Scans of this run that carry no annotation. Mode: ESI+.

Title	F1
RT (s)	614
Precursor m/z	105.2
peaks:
86.8 = 999 | 59.8 = 477 | 85.9 = 392 | 87.8 = 197 |
57.8 = 87 | 63.9 = 74 | 83.8 = 34 | 92.8 = 34 |
60.9 = 30 | 92.2 = 23 | 58.9 = 13 | 101.8 = 11
$$$$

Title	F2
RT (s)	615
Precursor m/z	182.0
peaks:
164.9 = 999 | 118.9 = 531 | 135.9 = 206 | 136.9 = 45 |
119.8 = 32 | 160.4 = 21 | 162.9 = 18 | 96.8 = 14 |
161.0 = 13 | 163.9 = 13
$$$$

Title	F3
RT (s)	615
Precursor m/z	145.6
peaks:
127.9 = 999 | 96.8 = 572 | 128.9 = 246 | 98.9 = 214 |
103.8 = 147 | 97.9 = 119 | 117.9 = 113 | 86.8 = 101 |
103.0 = 90 | 85.9 = 83 | 100.9 = 74 | 59.8 = 64 |
102.0 = 54 | 134.3 = 54 | 126.8 = 51 | 136.5 = 32 |
99.9 = 25 | 135.8 = 22 | 84.8 = 21 | 133.1 = 18 |
114.9 = 11 | 131.3 = 11
$$$$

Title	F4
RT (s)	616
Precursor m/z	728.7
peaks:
409.2 = 999 | 609.4 = 939 | 319.1 = 689 | 527.5 = 671 |
401.2 = 352 | 385.2 = 343 | 303.1 = 306 | 710.2 = 285 |
709.4 = 260 | 711.2 = 209 | 610.4 = 183 | 386.2 = 110 |
410.3 = 107 | 402.4 = 76 | 519.3 = 74 | 528.5 = 69 |
612.8 = 68 | 411.3 = 64 | 543.5 = 63 | 608.9 = 57 |
611.3 = 54 | 320.4 = 54 | 367.4 = 52 | 529.6 = 52 |
582.2 = 51 | 693.3 = 50 | 599.1 = 50 | 715.4 = 42
$$$$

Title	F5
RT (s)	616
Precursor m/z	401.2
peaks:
201.0 = 999 | 283.1 = 295 | 166.2 = 121 | 183.1 = 73 |
301.0 = 42 | 168.2 = 40 | 138.2 = 33 | 211.3 = 22 |
239.0 = 20 | 202.0 = 18
$$$$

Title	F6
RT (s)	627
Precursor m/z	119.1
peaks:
71.8 = 999 | 58.8 = 280 | 57.8 = 209 | 72.9 = 91 |
101.0 = 24 | 99.9 = 13
$$$$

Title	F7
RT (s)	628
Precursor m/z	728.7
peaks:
319.2 = 999 | 609.4 = 903 | 409.2 = 805 | 527.4 = 623 |
401.1 = 609 | 710.3 = 393 | 385.2 = 374 | 303.2 = 303 |
411.4 = 262 | 611.4 = 256 | 610.4 = 243 | 709.4 = 241 |
410.2 = 232 | 529.5 = 216 | 320.3 = 166 | 711.3 = 164 |
528.4 = 143 | 683.1 = 83 | 697.8 = 81 | 712.3 = 81 |
267.2 = 75 | 519.2 = 72 | 402.2 = 68 | 503.4 = 59 |
425.4 = 54 | 684.0 = 54 | 581.4 = 50 | 614.4 = 49
$$$$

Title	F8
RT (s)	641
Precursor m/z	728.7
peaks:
609.3 = 999 | 319.2 = 816 | 409.4 = 605 | 527.3 = 524 |
401.2 = 405 | 385.2 = 356 | 710.4 = 340 | 303.2 = 330 |
610.3 = 205 | 709.2 = 176 | 529.4 = 152 | 528.4 = 146 |
411.4 = 133 | 410.4 = 130 | 611.3 = 102 | 709.7 = 88 |
711.3 = 82 | 320.3 = 79 | 386.2 = 69 | 543.4 = 68 |
267.2 = 65 | 582.3 = 61 | 684.3 = 61 | 717.1 = 58 |
425.4 = 56 | 712.2 = 54 | 614.3 = 41 | 612.6 = 38
$$$$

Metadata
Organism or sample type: Streptomyces coelicolor
Acquired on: LTQ FT
Preparation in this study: nanoDESI-MS directly from colonies on agar; polar and non-polar extraction solvents; LTQ FT instrument.
Treatment: untreated control
Strain: M145
Material: colony on agar
Project: Streptomyces coelicolor vs. bacterial signaling molecules
Accession: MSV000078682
